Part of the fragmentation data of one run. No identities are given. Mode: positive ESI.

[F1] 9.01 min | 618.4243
mz	616.7422	616.4031	616.0727	615.7394	615.4055	595.3279	563.3755	558.0165	540.0062	505.3349	447.2914	422.2160	421.2086	389.2578	371.2390	331.2098	313.2012	255.1598	233.1771	175.1366	157.1274	133.0910	117.0967	115.0788	103.0441	99.0863	89.0650	87.0502
norm. int.	13	22	34	67	100	7	6	7	16	18	18	6	9	13	10	7	9	7	10	24	8	12	26	9	7	15	6	12

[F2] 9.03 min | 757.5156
mz	737.4727	728.5026	711.9678	679.4242	621.3809	563.3690	505.3351	505.3009	448.2971	447.2912	447.2646	389.2538	389.2197	331.2144	313.1996	255.1577	233.1769	215.1474	186.1276	175.1366	175.1028	157.1277	157.1057	117.0957	117.0598	115.0798	99.0866	87.0504
norm. int.	61	32	36	65	64	56	53	48	47	59	60	63	35	37	24	23	55	31	55	100	23	41	43	92	40	34	23	21

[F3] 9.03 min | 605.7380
mz	603.4168	563.3702	551.3011	519.3209	505.3347	490.7928	490.2977	487.3262	461.2734	447.2900	435.2606	435.2189	432.2504	389.2551	371.2415	331.2082	313.1982	233.1771	177.1162	175.1370	157.1259	157.1088	133.0922	117.0962	115.0802	103.0441	99.0861	87.0496
norm. int.	37	34	25	40	45	23	28	25	29	63	20	36	19	70	28	29	25	23	21	86	31	30	52	100	29	29	29	34

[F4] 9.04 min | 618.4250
mz	616.7330	616.4101	616.0767	615.7382	615.4058	615.0535	563.3757	558.0173	540.0066	509.2903	505.3326	454.2711	447.2901	393.2096	389.2546	371.2455	331.2146	313.2035	233.1806	175.1371	157.1249	133.0906	117.0951	115.0814	99.0852	87.0504
norm. int.	12	27	50	92	100	10	6	4	10	5	6	5	8	7	10	5	7	6	5	11	5	8	17	7	4	8

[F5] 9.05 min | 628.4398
mz	625.3844	625.0789	563.3769	505.3345	447.2936	429.0947	393.2170	389.2542	371.1052	359.0291	357.0695	356.0716	355.0727	300.0674	299.0654	297.0835	286.0149	285.0128	281.0546	225.0470	224.0681	223.0669	175.1374	157.1261	133.0907	117.0956	99.0846	87.0492
norm. int.	18	16	14	20	26	13	14	21	27	17	22	43	100	19	60	12	12	42	14	26	15	76	30	16	21	34	13	14

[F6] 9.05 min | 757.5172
mz	737.4653	728.5146	713.9583	711.9565	680.4340	679.4322	621.3818	564.3442	563.3528	505.3302	447.2949	447.2632	389.2540	389.2178	371.2390	331.2158	313.2039	233.1777	186.1268	177.1211	175.1366	175.1012	157.1266	157.1104	133.0919	117.0950	117.0594	87.0510
norm. int.	57	21	22	26	23	36	46	18	29	56	66	34	61	29	20	20	36	37	46	25	100	27	46	32	21	98	32	20

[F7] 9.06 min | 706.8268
mz	703.7850	697.4267	670.9601	670.4619	667.4199	653.4080	649.1049	623.4067	621.4171	595.3645	563.3682	505.3390	447.2946	437.2373	393.2110	389.2405	255.1628	177.1183	175.1379	166.0932	157.1265	144.0814	133.0907	117.0959	115.0799	99.0862	89.0647	87.0498
norm. int.	24	23	23	28	24	23	36	25	31	23	23	24	33	22	23	30	25	40	72	23	36	33	87	100	44	40	33	34

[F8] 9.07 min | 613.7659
mz	611.8944	611.3920	610.7218	563.3702	505.3374	447.2916	407.2274	389.2519	371.1010	359.0317	357.0712	356.0744	355.0712	349.1830	331.2080	313.2050	299.0658	285.0126	233.1790	223.0657	186.1281	175.1367	133.0908	117.0960	115.0795	99.0859	89.0658	87.0501
norm. int.	29	46	16	20	28	39	18	34	24	28	27	36	100	21	19	18	23	38	21	28	16	55	29	51	21	24	20	21

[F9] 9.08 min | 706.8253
mz	703.4628	681.4296	670.4598	654.4203	649.4351	649.1127	648.7702	637.4145	581.3534	535.3420	505.3349	491.3035	447.2863	391.2285	389.2511	371.2358	233.1789	184.0770	177.1173	175.1354	157.1279	144.0820	133.0908	117.0956	115.0799	99.0852	89.0653	87.0514
norm. int.	52	27	30	28	35	39	41	29	26	28	39	29	41	29	43	27	34	48	60	88	36	30	75	100	66	94	58	34

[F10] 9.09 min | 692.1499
mz	689.4503	689.1112	688.7801	639.4042	634.4305	634.0980	621.4211	609.3845	593.3865	563.3713	505.3293	468.3082	447.2914	419.2698	391.2304	389.2510	377.2173	349.1866	233.1784	177.1176	175.1376	157.1268	133.0909	117.0957	115.0810	99.0860	89.0641	87.0496
norm. int.	23	37	33	19	25	17	25	17	18	20	29	19	27	17	21	29	22	22	31	27	58	37	70	100	29	26	25	26

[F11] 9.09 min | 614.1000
mz	611.8915	611.3931	581.3543	563.3770	505.3398	447.2924	407.2322	389.2542	371.1046	359.0319	355.0728	349.1850	331.2138	313.2017	285.0128	233.1779	223.0661	186.1301	177.1177	175.1374	166.0962	157.1250	144.0819	133.0912	117.0963	115.0797	99.0840	87.0490
norm. int.	27	35	39	61	66	100	32	77	23	24	67	41	43	38	32	34	25	25	24	57	24	25	24	26	82	26	24	32

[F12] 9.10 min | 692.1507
mz	689.4479	689.1146	688.7814	688.4495	679.4613	639.3942	634.4250	609.3825	563.3745	505.3340	463.2863	449.2754	447.2968	393.2094	389.2541	377.2168	371.2393	233.1796	197.1204	177.1166	175.1367	157.1271	133.0904	117.0955	115.0795	99.0856	89.0662	87.0496
norm. int.	23	31	24	36	25	23	22	21	28	42	21	25	36	21	35	21	21	34	20	32	96	35	54	100	48	51	43	43

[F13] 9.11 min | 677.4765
mz	674.4401	674.1049	667.4191	653.4098	637.4158	623.3997	609.3809	563.3825	551.3395	507.3141	505.3336	493.3044	449.2759	447.2929	405.2490	393.2099	389.2484	233.1785	177.1163	175.1376	157.1261	144.0817	133.0905	117.0956	115.0800	99.0856	89.0663	87.0501
norm. int.	41	43	26	25	27	27	25	30	28	26	22	25	25	40	22	23	31	39	43	81	32	28	85	100	42	42	32	34

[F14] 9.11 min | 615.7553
mz	614.0337	581.3458	563.3749	534.3418	523.3095	506.3356	505.3355	476.3013	447.2894	418.2526	409.2691	407.2290	390.2562	389.2506	371.2465	360.2161	349.1888	331.2120	313.2033	255.1616	233.1787	186.1277	175.1367	133.0921	117.0961	103.0465
norm. int.	22	27	48	22	22	26	59	17	100	22	22	26	20	70	22	17	51	33	28	18	25	29	36	22	61	17

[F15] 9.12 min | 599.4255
mz	596.3872	596.0618	595.3708	563.3809	537.3251	505.3340	483.3208	479.2841	454.2852	448.2978	447.2972	425.2577	421.2413	389.2527	371.2447	363.2011	331.2107	313.2046	305.1629	233.1781	177.1180	175.1370	157.1277	157.1084	133.0907	117.0962	115.0796	89.0656
norm. int.	29	23	39	48	23	89	22	31	22	23	74	33	33	94	29	42	38	54	38	33	38	100	43	40	37	96	29	30

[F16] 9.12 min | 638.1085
mz	636.1544	635.4092	635.1512	635.0767	634.7504	621.4114	617.9082	616.0827	615.7418	615.4054	563.3796	505.3357	491.3076	447.2904	419.2266	389.2517	313.2039	233.1786	177.1154	175.1376	157.1266	133.0897	117.0957	115.0807	103.0442	99.0853	89.0657	87.0499
norm. int.	28	33	65	52	37	26	17	17	24	24	26	38	22	53	18	28	31	20	23	59	31	39	78	40	29	45	21	100

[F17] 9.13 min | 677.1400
mz	674.7720	674.4398	674.1039	667.4241	651.4338	639.4073	609.3789	595.3687	563.3789	523.3124	505.3235	477.3051	447.2989	405.2492	391.2361	389.2534	363.2036	233.1776	177.1165	175.1362	157.1256	133.0908	118.1000	117.0955	115.0790	99.0855	89.0650	87.0499
norm. int.	23	31	31	23	28	22	25	23	27	20	30	20	40	26	31	34	28	38	43	57	39	91	23	100	53	55	45	50

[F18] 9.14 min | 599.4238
mz	596.3839	596.0593	595.3641	563.3763	545.3723	537.3248	512.3246	506.3403	505.3372	448.3000	447.2928	421.2403	396.2422	390.2576	389.2515	367.2211	363.2000	331.2141	313.2026	305.1570	233.1821	175.1381	157.1229	144.0811	117.0957	99.0843	89.0649	87.0509
norm. int.	38	44	48	57	28	30	26	37	63	26	89	51	25	41	72	24	34	53	37	32	34	47	29	25	100	27	45	28

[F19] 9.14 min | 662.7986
mz	660.4358	659.9463	659.7674	659.6941	659.4352	637.4113	625.3467	623.3961	621.4193	609.3817	595.3694	593.3789	563.3807	551.3406	505.3321	463.2938	447.2928	419.2636	389.2509	233.1798	175.1381	157.1260	133.0906	117.0960	115.0810	99.0864	89.0647	87.0499
norm. int.	32	27	57	48	41	26	27	33	33	34	23	24	34	24	40	23	38	23	40	33	69	30	58	100	43	40	41	50

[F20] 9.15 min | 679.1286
mz	677.4146	676.4228	676.1808	667.4310	655.3955	653.4004	651.4227	621.4109	607.3970	567.3386	563.3715	549.3557	505.3258	491.3212	447.2911	389.2521	375.2360	233.1802	177.1166	175.1360	157.1264	144.0816	133.0907	117.0965	115.0804	99.0860	89.0658	87.0497
norm. int.	29	48	24	24	26	23	27	29	25	23	27	29	45	25	33	36	26	36	35	61	58	34	50	100	30	39	61	52

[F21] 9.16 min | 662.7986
mz	659.7650	659.6931	659.4343	637.4058	621.4183	607.3911	579.3746	565.3567	563.3763	549.3530	507.3204	505.3311	447.2966	419.2615	405.2445	389.2506	377.2166	349.1888	233.1796	177.1177	175.1373	157.1283	133.0912	117.0956	115.0803	99.0859	89.0660	87.0495
norm. int.	26	29	33	19	33	20	20	21	22	26	25	42	59	27	23	39	22	22	29	52	96	29	71	100	65	43	33	35

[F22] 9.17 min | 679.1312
mz	677.4119	624.7527	624.4221	621.4162	600.3837	597.3480	563.3734	539.3115	513.3171	505.3371	491.3150	484.2901	447.2933	426.2525	389.2553	375.2331	371.2451	233.1798	177.1169	175.1376	157.1276	144.0828	133.0908	117.0952	115.0805	99.0854	89.0666	87.0496
norm. int.	53	29	33	45	31	33	44	34	32	76	33	43	100	32	70	28	32	62	28	79	39	29	62	99	64	44	33	50

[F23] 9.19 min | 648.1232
mz	645.0864	644.7573	621.4259	565.3692	551.3354	535.3457	507.3155	505.3339	479.2840	477.3064	463.2926	449.2720	447.2928	433.2790	419.2631	407.1890	391.2358	389.2472	233.1787	177.1165	175.1376	157.1277	133.0908	117.0958	115.0792	99.0859	89.0659	87.0495
norm. int.	33	24	19	18	19	20	22	30	21	26	19	26	29	22	20	19	20	29	31	29	71	37	64	100	29	28	53	35

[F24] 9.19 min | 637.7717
mz	636.0869	635.7556	635.4229	635.0894	634.7538	634.4153	621.4233	595.3391	563.3730	505.3367	477.3044	447.2949	421.2023	389.2535	363.1692	313.2014	233.1794	175.1367	157.1270	133.0915	117.0956	115.0808	103.0448	99.0849	89.0656	87.0497
norm. int.	10	23	59	85	100	8	5	6	7	8	4	9	4	10	5	6	6	12	6	8	18	7	4	6	7	14

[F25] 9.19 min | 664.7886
mz	636.4160	621.4169	611.3630	609.7583	609.4089	607.3994	563.3732	549.3390	505.3351	491.3086	462.2844	448.2988	447.2907	433.2594	404.2448	389.2528	371.2437	331.2117	313.2007	233.1807	177.1149	175.1383	157.1248	133.0910	117.0966	115.0793	99.0866	87.0507
norm. int.	25	33	25	26	32	31	51	25	49	29	27	23	60	31	36	58	25	33	23	39	27	72	32	59	100	36	31	49

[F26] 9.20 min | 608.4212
mz	606.3833	605.7364	605.3993	565.3297	563.3818	555.3458	506.3394	505.3284	468.2869	449.2406	447.2956	445.2799	391.1956	389.2538	389.2148	371.2444	331.2121	313.2029	233.1779	175.1381	157.1281	157.1121	137.1120	117.0964	115.0806	103.0444	99.0884	87.0493
norm. int.	29	28	74	36	22	21	26	38	19	21	87	21	28	76	20	25	35	45	35	63	41	23	18	100	47	33	22	43

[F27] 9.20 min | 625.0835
mz	623.0328	622.0306	609.3473	540.0062	505.3346	461.2808	455.9934	447.2959	389.2546	371.2434	355.0697	313.2030	233.1790	175.1363	133.0893	117.0957	115.0799	103.0436	99.0857	89.0662	87.0506
norm. int.	19	100	5	9	6	5	5	9	12	5	8	7	5	6	6	14	7	4	5	4	4

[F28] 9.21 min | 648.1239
mz	645.0854	644.7507	623.3966	621.4155	607.4008	567.3350	563.3693	527.3355	505.3372	491.3211	469.2901	448.3028	447.2946	411.2491	393.2166	389.2527	349.1885	331.2119	233.1784	177.1164	175.1360	157.1237	133.0912	117.0957	115.0792	99.0848	89.0649	87.0496
norm. int.	35	20	19	27	25	20	39	17	44	17	20	16	58	17	27	51	18	20	34	33	60	21	51	100	25	30	26	36

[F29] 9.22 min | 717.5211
mz	714.1555	714.1100	713.8035	713.4699	679.4608	664.7756	664.4346	664.1081	622.4301	621.4190	564.3848	563.3740	505.3354	503.3204	448.3004	447.2966	390.2559	389.2538	331.2107	313.1987	233.1785	175.1368	157.1262	133.0907	117.0958	115.0800	108.0914	99.0850
norm. int.	18	16	27	16	50	17	29	29	25	42	23	55	79	17	22	75	22	66	20	22	60	99	57	25	100	52	24	25

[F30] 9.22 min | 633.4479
mz	631.9091	631.4080	630.4162	630.0807	623.3951	621.4163	579.3715	563.3781	535.3441	505.3239	491.3276	477.3093	447.2879	433.2778	389.2520	349.1846	347.2070	331.2137	233.1775	177.1148	175.1368	157.1266	133.0907	117.0958	115.0802	99.0858	89.0647	87.0474
norm. int.	100	25	46	38	28	36	24	26	24	44	26	27	42	26	36	28	25	25	30	26	74	35	64	96	56	33	29	34

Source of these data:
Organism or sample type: Mus musculus
Acquired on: impact
Preparation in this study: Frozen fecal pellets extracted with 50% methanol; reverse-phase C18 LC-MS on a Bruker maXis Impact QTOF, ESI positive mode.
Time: day 21 post-infection
Health: healthy
Treatment: uninfected control
Material: feces
Infection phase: post
Method: LC-MS C18 positive ESI, maXis Impact
Extract: 50% methanol
Latitude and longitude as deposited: 32.84 N, 117.26 W
Repository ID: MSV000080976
